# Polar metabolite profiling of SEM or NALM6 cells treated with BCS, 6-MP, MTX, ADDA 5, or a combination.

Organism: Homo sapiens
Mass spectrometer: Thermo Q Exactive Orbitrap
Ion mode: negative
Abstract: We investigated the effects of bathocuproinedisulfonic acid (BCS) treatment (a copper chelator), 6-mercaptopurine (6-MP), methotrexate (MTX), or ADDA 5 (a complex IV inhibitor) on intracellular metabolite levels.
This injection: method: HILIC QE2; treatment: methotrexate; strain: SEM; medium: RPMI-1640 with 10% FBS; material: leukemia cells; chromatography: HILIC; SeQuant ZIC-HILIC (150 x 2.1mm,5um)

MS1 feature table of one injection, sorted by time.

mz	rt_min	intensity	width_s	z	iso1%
258.972	4.04	1.4e6	6	-	-
288.975	4.04	2.3e5	6	-	-
94.996	4.04	2.4e6	9	-	-
108.005	4.04	7.5e5	10	-	-
335.017	4.04	6.3e5	13	-	-
641.946	4.06	2.4e6	4	1	26
394.759	4.06	2.3e6	2	1	15
277.944	4.06	1.6e6	3	-	-
395.178	4.06	1.4e6	3	-	-
625.951	4.06	1.3e6	7	1	33
258.969	4.06	1.2e6	6	-	-
395.941	4.06	1.2e6	6	-	-
340.953	4.06	1.1e6	7	-	-
259.966	4.06	1.0e6	10	-	-
260.093	4.06	4.6e5	16	-	-
286.972	4.06	4.2e5	6	-	-
309.993	4.06	3.7e5	13	-	-
289.983	4.06	3.0e5	6	-	-
308.962	4.06	2.4e5	6	-	-
302.015	4.06	2.1e5	9	-	-
258.012	4.07	1.4e6	4	-	-
229.999	4.07	7.4e5	3	-	-
229.895	4.07	3.6e5	3	-	-
227.012	4.07	3.5e5	3	-	-
234.977	4.07	3.4e5	4	-	-
307.014	4.07	3.1e5	6	-	-
236.968	4.07	3.1e5	4	-	-
263.992	4.07	2.8e5	10	-	-
155.968	4.09	2.0e6	7	-	-
139.024	4.09	1.4e6	7	-	-
212.018	4.09	1.1e6	7	-	-
198.015	4.09	1.1e6	7	-	-
139.031	4.09	6.3e5	7	-	-
258.032	4.09	4.9e5	7	-	-
263.972	4.09	4.8e5	10	-	-
226.018	4.09	3.6e5	7	-	-
395.169	4.11	1.5e6	10	-	-
277.990	4.11	2.6e6	8	-	-
215.988	4.11	1.4e6	7	-	-
229.976	4.11	9.5e5	9	-	-
178.988	4.11	7.7e5	6	-	-
257.955	4.14	2.2e6	8	-	-
200.984	4.14	1.2e6	9	-	-
247.977	4.14	8.9e5	20	-	-
259.963	4.14	6.1e5	14	-	-
229.895	4.14	5.2e5	4	-	-
277.944	4.16	1.5e6	12	-	-
255.233	4.16	6.8e5	4	-	-
261.974	4.16	1.9e6	7	-	-
154.982	4.16	1.4e6	10	-	-
153.989	4.16	1.1e6	6	-	-
257.936	4.16	6.6e5	6	-	-
259.867	4.16	6.3e5	7	-	-
99.009	4.16	5.7e5	7	-	-
258.088	4.19	2.6e6	7	-	-
167.006	4.19	2.0e6	6	-	-
129.032	4.19	8.3e5	6	-	-
197.978	4.21	1.2e6	9	-	-
134.049	4.21	1.1e6	12	-	-
153.008	4.21	1.0e6	9	-	-
475.002	4.21	8.2e5	4	-	-
398.967	4.23	2.7e6	4	-	-
382.947	4.23	1.7e6	10	-	-
286.972	4.23	4.6e5	5	-	-
176.985	4.23	2.0e6	6	-	-
153.068	4.23	1.7e6	7	-	-
200.014	4.23	1.7e6	26	-	-
310.977	4.23	1.4e6	4	-	-
229.999	4.23	1.3e6	4	-	-
307.129	4.23	1.3e6	20	-	-
258.024	4.23	1.3e6	9	-	-
242.005	4.23	1.1e6	10	-	-
259.966	4.23	1.1e6	5	-	-
198.986	4.23	1.1e6	7	-	-
153.989	4.23	1.0e6	7	-	-
147.016	4.23	1.0e6	14	-	-
154.049	4.23	1.0e6	6	-	-
94.981	4.23	9.7e5	7	-	-
141.986	4.23	8.6e5	6	-	-
227.011	4.23	6.2e5	7	-	-
244.007	4.23	5.5e5	5	-	-
626.953	4.23	5.3e5	4	-	-
306.962	4.25	1.2e6	6	-	-
275.013	4.25	6.9e5	13	-	-
302.966	4.25	4.6e5	4	-	-
233.978	4.28	9.8e5	10	-	-
398.956	4.30	2.8e6	8	-	-
277.996	4.30	2.2e6	14	-	-
394.924	4.30	2.0e6	9	-	-
340.954	4.30	1.3e6	9	-	-
243.990	4.30	1.1e6	10	-	-
229.999	4.31	6.8e5	4	-	-
80.980	4.31	6.3e5	6	-	-
261.212	4.33	2.7e6	16	-	-
492.932	4.33	2.0e6	6	-	-
263.972	4.33	5.0e5	6	-	-
234.985	4.33	2.6e6	4	-	-
641.946	4.33	2.6e6	12	-	-
410.960	4.33	2.5e6	4	-	-
335.016	4.33	2.4e6	4	-	-
261.974	4.33	2.3e6	6	-	-
257.955	4.33	2.0e6	5	-	-
321.985	4.33	2.0e6	4	-	-
261.990	4.33	1.8e6	3	-	-
395.008	4.33	1.5e6	14	-	-
258.012	4.33	1.4e6	7	-	-
247.977	4.33	1.3e6	7	-	-
246.969	4.33	1.2e6	5	-	-
202.988	4.36	2.4e6	14	-	-
173.008	4.36	2.2e6	14	-	-
822.913	4.36	2.2e6	17	-	-
258.998	4.36	2.1e6	15	-	-
306.844	4.36	1.5e6	7	-	-
176.985	4.36	1.5e6	12	-	-
257.951	4.36	1.3e6	17	-	-
198.015	4.36	1.3e6	12	-	-
257.947	4.36	1.2e6	6	-	-
218.991	4.36	1.0e6	10	-	-
123.058	4.36	9.9e5	13	-	-
243.985	4.38	2.2e6	6	-	-
305.979	4.38	1.3e6	10	-	-
228.009	4.38	1.2e6	19	-	-
151.995	4.38	1.1e6	13	-	-
259.097	4.38	8.7e5	14	-	-
216.013	4.38	7.7e5	6	-	-
229.895	4.38	7.1e5	9	-	-
258.875	4.40	1.1e6	10	-	-
183.972	4.43	2.0e6	12	-	-
114.970	4.43	1.0e6	10	-	-
261.974	4.45	2.1e6	6	-	-
277.996	4.45	1.6e6	9	-	-
410.960	4.47	1.5e6	8	-	-
257.951	4.47	1.5e6	4	-	-
255.234	4.47	3.6e5	6	-	-
80.965	4.48	1.1e6	6	-	-
92.014	4.48	9.7e5	6	-	-
155.977	4.50	2.4e6	13	-	-
108.005	4.50	1.6e6	17	-	-
258.011	4.50	1.5e6	9	-	-
189.980	4.50	1.3e6	7	-	-
227.011	4.50	1.2e6	6	-	-
154.995	4.50	1.2e6	6	-	-
230.976	4.50	8.4e5	4	-	-
230.975	4.50	6.5e5	4	-	-
244.007	4.50	5.5e5	7	-	-
262.983	4.52	1.7e6	7	-	-
153.008	4.52	9.4e5	7	-	-
152.940	4.52	8.6e5	6	-	-
302.014	4.55	6.1e5	4	-	-
475.002	4.57	1.2e6	17	-	-
235.978	4.57	2.0e6	10	-	-
258.028	4.57	1.4e6	3	-	-
247.977	4.57	1.1e6	9	-	-
275.012	4.57	8.6e5	4	-	-
286.972	4.57	6.8e5	4	-	-
229.895	4.57	6.7e5	6	-	-
129.021	4.60	2.3e6	16	-	-
140.992	4.60	1.2e6	7	-	-
199.992	4.60	9.3e5	7	-	-
167.006	4.62	1.7e6	9	-	-
261.990	4.64	1.4e6	5	-	-
139.031	4.64	1.2e6	6	-	-
138.970	4.67	2.2e6	7	-	-
277.996	4.69	2.6e6	6	-	-
154.997	4.69	2.5e6	19	-	-
138.943	4.69	1.4e6	6	-	-
156.997	4.69	1.3e6	6	-	-
230.975	4.72	1.5e6	9	-	-
335.016	4.72	1.3e6	13	-	-
263.972	4.72	1.2e6	4	-	-
246.969	4.72	6.4e5	7	-	-
258.012	4.74	1.7e6	3	-	-
257.939	4.74	1.3e6	6	-	-
153.990	4.74	2.3e6	19	-	-
233.977	4.74	1.6e6	7	-	-
230.996	4.74	1.4e6	16	-	-
306.843	4.76	1.4e6	11	-	-
394.916	4.76	1.3e6	7	-	-
186.958	4.77	1.4e6	7	-	-
200.014	4.79	2.7e6	9	-	-
189.980	4.79	2.3e6	30	-	-
140.052	4.79	1.2e6	7	-	-
205.983	4.79	1.2e6	6	-	-
205.975	4.81	2.8e6	38	-	-
168.047	4.81	2.6e6	13	-	-
123.010	4.81	1.8e6	6	-	-
141.986	4.81	1.5e6	6	-	-
218.991	4.81	1.4e6	7	-	-
217.983	4.81	1.1e6	6	-	-
154.049	4.81	1.1e6	7	-	-
398.956	4.83	2.6e6	9	-	-
310.977	4.83	1.2e6	12	-	-
229.999	4.84	2.5e6	8	-	-
262.983	4.84	2.3e6	6	-	-
82.996	4.84	1.9e6	4	-	-
138.944	4.84	1.4e6	14	-	-
352.981	4.86	1.5e6	6	-	-
292.965	4.91	2.6e6	10	-	-
257.955	4.91	2.5e6	20	-	-
394.915	4.93	9.7e5	6	-	-
243.985	4.93	2.3e6	16	-	-
138.970	4.93	1.7e6	13	-	-
475.003	4.93	8.2e5	3	-	-
364.991	4.95	2.5e6	9	-	-
108.005	4.96	2.2e6	9	-	-
274.000	4.96	2.0e6	10	-	-
200.984	4.96	1.9e6	10	-	-
164.019	4.98	2.4e6	48	-	-
428.933	4.98	2.1e6	8	-	-
338.958	4.98	1.8e6	9	-	-
259.964	4.98	1.6e6	9	-	-
289.982	4.98	1.6e6	5	-	-
147.016	4.98	1.6e6	7	-	-
399.960	4.98	1.4e6	7	-	-
642.950	4.98	1.1e6	6	-	-
289.954	4.98	1.1e6	7	-	-
410.960	5.00	1.2e6	7	-	-
394.923	5.01	2.7e6	7	-	-
176.985	5.01	2.6e6	27	-	-
277.944	5.01	2.5e6	13	-	-
78.906	5.01	1.9e6	9	-	-
178.993	5.01	1.9e6	6	-	-
175.976	5.01	1.8e6	9	-	-
241.974	5.01	1.8e6	6	-	-
76.748	5.01	1.5e6	10	-	-
396.180	5.01	1.0e6	7	-	-
242.005	5.03	2.3e6	9	-	-
394.749	5.03	2.2e6	7	-	-
475.003	5.03	2.1e6	4	-	-
154.005	5.03	2.0e6	6	-	-
154.049	5.03	1.6e6	12	-	-
246.969	5.03	1.5e6	6	-	-
154.996	5.05	2.4e6	7	-	-
229.999	5.05	2.0e6	5	-	-
201.997	5.05	1.5e6	9	-	-
192.980	5.05	1.2e6	7	-	-
153.990	5.08	2.4e6	14	-	-
138.944	5.08	1.3e6	6	-	-
173.008	5.10	2.7e6	30	-	-
306.846	5.10	2.3e6	17	-	-
230.996	5.10	2.0e6	13	-	-
286.972	5.10	1.5e6	7	-	-
321.985	5.12	2.2e6	5	-	-
247.978	5.13	2.7e6	4	-	-
261.990	5.13	2.0e6	6	-	-
275.013	5.13	1.3e6	6	-	-
82.996	5.15	1.6e6	13	-	-
350.964	5.18	1.3e6	6	-	-
258.024	5.20	1.8e6	6	-	-
244.007	5.20	1.5e6	6	-	-
257.936	5.20	1.4e6	3	-	-
258.015	5.20	1.4e6	4	-	-
257.943	5.20	1.1e6	7	-	-
259.963	5.20	9.8e5	8	-	-
263.972	5.20	8.1e5	7	-	-
259.095	5.22	1.3e6	5	-	-
255.234	5.22	6.6e5	9	-	-
246.985	5.22	2.6e6	5	-	-
257.951	5.22	2.4e6	4	-	-
138.970	5.22	2.1e6	10	-	-
151.995	5.22	2.0e6	7	-	-
309.993	5.22	1.7e6	4	-	-
138.944	5.22	1.6e6	14	-	-
258.872	5.22	1.6e6	4	-	-
335.016	5.22	1.4e6	4	-	-
310.987	5.22	1.2e6	12	-	-
146.008	5.25	1.2e6	7	-	-
138.993	5.27	2.3e6	10	-	-
305.979	5.27	1.7e6	25	-	-
160.024	5.27	1.5e6	7	-	-
230.976	5.27	1.4e6	3	-	-
218.991	5.27	1.4e6	6	-	-
229.895	5.27	1.2e6	3	-	-
259.873	5.27	1.2e6	8	-	-
207.983	5.30	2.8e6	13	-	-
215.988	5.30	2.0e6	10	-	-
213.987	5.30	1.5e6	7	-	-
178.988	5.30	1.5e6	6	-	-
227.011	5.30	9.9e5	6	-	-
492.932	5.32	2.7e6	10	-	-
243.990	5.32	2.4e6	4	-	-
147.016	5.32	2.1e6	14	-	-
306.843	5.32	2.0e6	5	-	-
246.985	5.32	2.0e6	6	-	-
310.977	5.32	2.0e6	4	-	-
241.974	5.32	1.8e6	8	-	-
335.016	5.32	1.7e6	6	-	-
274.000	5.32	1.5e6	7	-	-
426.955	5.32	1.3e6	6	-	-
153.947	5.32	1.1e6	9	-	-
200.984	5.34	2.2e6	10	-	-
262.983	5.34	1.9e6	3	-	-
213.983	5.34	1.8e6	16	-	-
229.895	5.34	8.6e5	3	-	-
259.965	5.36	1.3e6	6	-	-
173.008	5.37	2.6e6	13	-	-
288.975	5.37	7.8e5	4	-	-
147.031	5.39	2.2e6	9	-	-
395.941	5.41	1.7e6	4	-	-
306.962	5.41	1.5e6	7	-	-
289.983	5.41	1.1e6	6	-	-
82.996	5.42	1.6e6	7	-	-
229.999	5.42	1.5e6	6	-	-
246.969	5.42	1.0e6	4	-	-
263.992	5.42	7.8e5	6	-	-
307.009	5.44	1.3e6	9	-	-
396.175	5.44	8.3e5	4	-	-
262.983	5.44	2.1e6	4	-	-
263.972	5.44	2.1e6	4	-	-
258.028	5.44	1.5e6	6	-	-
258.020	5.44	1.3e6	4	-	-
259.962	5.44	1.1e6	9	-	-
227.011	5.44	6.8e5	3	-	-
154.997	5.49	2.7e6	7	-	-
395.015	5.49	2.3e6	6	-	-
229.999	5.49	2.2e6	3	-	-
275.013	5.49	1.3e6	17	-	-
286.971	5.49	8.4e5	11	-	-
182.010	5.51	1.9e6	6	-	-
229.975	5.51	1.9e6	9	-	-
140.052	5.51	1.4e6	10	-	-
259.967	5.53	1.5e6	7	-	-
139.030	5.54	1.6e6	28	-	-
242.005	5.54	1.1e6	6	-	-
233.987	5.54	9.8e5	7	-	-
230.003	5.56	6.7e5	6	-	-
258.012	5.58	1.1e6	4	-	-
201.997	5.59	1.5e6	6	-	-
138.993	5.61	2.4e6	6	-	-
164.019	5.61	2.4e6	19	-	-
310.977	5.61	2.4e6	13	-	-
212.018	5.61	2.3e6	9	-	-
154.998	5.61	2.3e6	6	-	-
215.988	5.61	2.1e6	9	-	-
257.938	5.61	2.0e6	3	-	-
247.977	5.61	1.7e6	13	-	-
198.015	5.61	1.6e6	6	-	-
230.996	5.61	1.5e6	4	-	-
138.970	5.61	1.4e6	9	-	-
396.177	5.61	9.8e5	7	-	-
274.000	5.63	9.8e5	9	-	-
306.846	5.65	1.4e6	7	-	-
260.969	5.68	2.6e6	4	-	-
106.042	5.68	2.2e6	6	-	-
233.977	5.68	1.8e6	4	-	-
124.988	5.71	2.6e6	13	-	-
151.995	5.71	1.1e6	7	-	-
305.979	5.73	1.4e6	23	-	-
394.751	5.75	2.4e6	5	-	-
202.988	5.75	2.2e6	7	-	-
147.016	5.75	9.9e5	6	-	-
167.989	5.75	7.2e5	6	-	-
154.998	5.78	2.5e6	4	-	-
243.991	5.78	2.5e6	4	-	-
112.988	5.78	2.3e6	7	-	-
258.008	5.78	2.1e6	11	-	-
206.991	5.78	1.9e6	7	-	-
262.983	5.78	1.3e6	14	-	-
108.005	5.78	1.2e6	4	-	-
244.007	5.78	1.1e6	3	-	-
184.962	5.78	1.1e6	12	-	-
228.009	5.78	1.1e6	5	-	-
197.007	5.78	1.0e6	6	-	-
227.011	5.78	6.3e5	5	-	-
641.946	5.80	2.7e6	6	-	-
261.215	5.80	2.4e6	4	-	-
269.039	5.80	2.3e6	7	-	-
625.951	5.80	2.1e6	10	-	-
229.016	5.80	2.3e6	6	-	-
82.996	5.80	1.5e6	4	-	-
255.233	5.80	7.9e5	4	-	-
257.955	5.85	2.3e6	7	-	-
201.997	5.87	3.6e5	6	-	-
258.000	5.90	2.1e6	9	-	-
256.974	5.90	1.1e6	10	-	-
270.042	5.90	5.5e5	4	-	-
321.001	5.90	4.3e5	3	-	-
277.995	5.92	7.5e5	5	-	-
191.021	5.92	2.4e6	4	-	-
262.988	5.92	2.3e6	4	-	-
167.006	5.92	2.3e6	9	-	-
137.106	5.92	1.9e6	10	-	-
182.010	5.95	2.1e6	37	-	-
183.988	5.95	6.0e5	20	-	-
260.969	5.97	7.6e5	7	-	-
214.996	5.97	5.8e5	6	-	-
200.014	5.97	5.5e5	6	-	-
176.985	5.97	5.3e5	6	-	-
258.028	5.97	3.5e5	5	-	-
335.017	6.00	2.6e6	12	-	-
245.972	6.00	2.4e6	13	-	-
586.993	6.00	2.4e6	7	-	-
245.016	6.00	2.3e6	6	-	-
135.988	6.00	2.3e6	7	-	-
395.173	6.00	2.0e6	4	-	-
379.979	6.00	1.9e6	9	-	-
98.743	6.00	1.9e6	6	-	-
258.091	6.00	1.6e6	5	-	-
278.984	6.00	1.5e6	7	-	-
123.016	6.00	1.3e6	6	-	-
